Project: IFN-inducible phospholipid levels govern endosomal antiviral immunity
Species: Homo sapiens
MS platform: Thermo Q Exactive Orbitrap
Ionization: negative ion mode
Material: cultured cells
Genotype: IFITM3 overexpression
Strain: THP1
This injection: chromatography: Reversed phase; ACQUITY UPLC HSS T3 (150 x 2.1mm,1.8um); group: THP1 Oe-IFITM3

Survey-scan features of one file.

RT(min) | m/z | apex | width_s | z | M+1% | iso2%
10.91 | 561.2249 | 4.0e4 | 107 | - | - | -
10.91 | 323.2966 | 3.8e4 | 7 | - | - | -
10.91 | 1053.4938 | 3.2e4 | 8 | 1 | 37 | -
10.91 | 683.3169 | 1.8e4 | 56 | - | - | -
10.91 | 1026.4726 | 1.7e4 | 10 | - | - | -
10.91 | 402.1332 | 1.6e4 | 57 | - | - | -
10.91 | 339.2341 | 1.3e4 | 10 | - | - | -
10.91 | 238.8706 | 1.3e4 | 42 | - | - | -
10.91 | 422.0812 | 1.2e4 | 11 | - | - | -
10.94 | 927.5247 | 1.0e5 | 12 | 1 | 50 | -
10.94 | 825.5693 | 1.0e5 | 11 | - | - | -
10.94 | 893.5581 | 4.2e4 | 8 | 1 | 57 | -
10.94 | 529.3913 | 3.4e4 | 7 | - | - | -
10.94 | 959.4638 | 2.3e4 | 17 | - | - | -
10.94 | 827.5084 | 2.2e4 | 7 | - | - | -
10.94 | 240.8713 | 2.0e4 | 43 | - | - | -
10.94 | 527.2920 | 1.9e4 | 50 | - | - | -
10.94 | 863.5525 | 1.9e4 | 7 | - | - | -
10.94 | 197.9065 | 1.6e4 | 31 | - | - | -
10.94 | 880.5762 | 1.4e4 | 32 | - | - | -
10.94 | 541.3077 | 1.3e4 | 38 | - | - | -
10.94 | 1465.9728 | 1.2e4 | 51 | - | - | -
10.94 | 736.3459 | 1.2e4 | 12 | - | - | -
10.94 | 246.8956 | 1.2e4 | 22 | - | - | -
10.94 | 198.9417 | 1.0e4 | 19 | - | - | -
10.96 | 941.5410 | 1.4e5 | 11 | 1 | 52 | 16
10.96 | 944.5149 | 1.1e5 | 26 | - | - | -
10.96 | 917.4957 | 3.6e4 | 14 | - | - | -
10.96 | 830.4840 | 3.0e4 | 8 | - | - | -
10.96 | 957.5159 | 2.5e4 | 15 | - | - | -
10.96 | 813.4938 | 2.4e4 | 7 | - | - | -
10.96 | 1009.5286 | 1.8e4 | 11 | - | - | -
10.96 | 293.1808 | 1.7e4 | 62 | - | - | -
10.96 | 481.2860 | 1.5e4 | 57 | - | - | -
10.96 | 220.8732 | 1.4e4 | 33 | - | - | -
10.96 | 411.0955 | 1.4e4 | 14 | - | - | -
10.96 | 761.3848 | 1.3e4 | 14 | - | - | -
10.98 | 216.8806 | 7.2e4 | 33 | - | - | -
10.98 | 855.5399 | 5.2e4 | 8 | - | - | -
10.98 | 841.5245 | 4.3e4 | 10 | - | - | -
10.98 | 956.5132 | 2.4e4 | 7 | - | - | -
10.98 | 298.9440 | 2.0e4 | 42 | - | - | -
10.98 | 169.0867 | 1.8e4 | 173 | - | - | -
10.98 | 194.9887 | 1.8e4 | 69 | - | - | -
10.98 | 408.1919 | 1.6e4 | 14 | - | - | -
10.98 | 393.2863 | 1.4e4 | 14 | - | - | -
11.01 | 712.4951 | 9.6e4 | 7 | 1 | 52 | 24
11.01 | 393.1732 | 7.7e4 | 169 | - | - | -
11.01 | 168.8359 | 5.4e4 | 70 | - | - | -
11.01 | 495.3056 | 3.3e4 | 10 | - | - | -
11.01 | 365.1416 | 2.1e4 | 67 | - | - | -
11.01 | 198.9042 | 2.0e4 | 54 | - | - | -
11.01 | 707.4894 | 2.0e4 | 7 | - | - | -
11.01 | 791.5289 | 1.8e4 | 11 | - | - | -
11.01 | 199.8499 | 1.7e4 | 65 | - | - | -
11.01 | 163.8398 | 1.4e4 | 13 | - | - | -
11.01 | 387.3282 | 1.3e4 | 6 | - | - | -
11.01 | 482.3349 | 1.2e4 | 13 | - | - | -
11.01 | 176.9701 | 1.2e4 | 84 | - | - | -
11.01 | 900.5618 | 1.0e4 | 6 | - | - | -
11.03 | 543.3614 | 1.2e5 | 6 | 1 | 42 | -
11.03 | 664.4376 | 4.7e4 | 6 | - | - | -
11.03 | 411.3494 | 4.0e4 | 7 | - | - | -
11.03 | 839.5089 | 3.6e4 | 6 | - | - | -
11.03 | 853.5251 | 3.5e4 | 6 | - | - | -
11.03 | 856.5023 | 3.3e4 | 6 | - | - | -
11.03 | 827.5694 | 2.0e4 | 15 | - | - | -
11.03 | 189.8613 | 2.0e4 | 54 | - | - | -
11.03 | 443.2491 | 1.6e4 | 6 | - | - | -
11.03 | 283.1385 | 1.2e4 | 47 | - | - | -
11.03 | 205.9621 | 1.1e4 | 10 | - | - | -
11.05 | 799.5531 | 8.9e4 | 11 | - | - | -
11.05 | 994.5308 | 5.4e4 | 4 | 1 | 50 | -
11.05 | 991.5583 | 5.0e4 | 8 | 1 | 58 | -
11.05 | 977.5387 | 4.1e4 | 4 | - | - | -
11.05 | 1365.9797 | 1.6e4 | 84 | - | - | -
11.05 | 673.3977 | 1.2e4 | 11 | - | - | -
11.05 | 728.4906 | 1.2e4 | 8 | - | - | -
11.05 | 439.2853 | 1.1e4 | 7 | - | - | -
11.08 | 797.5383 | 6.5e4 | 7 | - | - | -
11.08 | 986.5008 | 1.5e4 | 8 | - | - | -
11.08 | 353.2171 | 1.2e4 | 7 | - | - | -
11.10 | 842.5596 | 7.7e4 | 28 | - | - | -
11.10 | 856.5743 | 4.5e4 | 14 | 1 | 45 | -
11.10 | 858.5909 | 3.1e4 | 41 | - | - | -
11.10 | 881.5590 | 2.7e4 | 10 | - | - | -
11.10 | 845.5791 | 2.1e4 | 6 | - | - | -
11.10 | 222.9563 | 1.5e4 | 88 | - | - | -
11.12 | 826.5679 | 6.1e4 | 22 | - | - | -
11.12 | 197.8522 | 4.0e4 | 62 | - | - | -
11.12 | 218.8768 | 3.7e4 | 36 | - | - | -
11.12 | 793.5246 | 1.8e4 | 7 | - | - | -
11.12 | 219.8756 | 1.5e4 | 58 | - | - | -
11.12 | 794.5598 | 1.2e4 | 8 | - | - | -
11.15 | 759.5207 | 1.4e5 | 7 | 1 | 50 | -
11.15 | 244.8979 | 6.1e4 | 54 | - | - | -
11.15 | 868.5770 | 6.0e4 | 19 | - | - | -
11.15 | 247.8930 | 3.2e4 | 32 | - | - | -
11.15 | 195.8552 | 3.1e4 | 67 | - | - | -
11.15 | 421.2047 | 2.2e4 | 153 | - | - | -
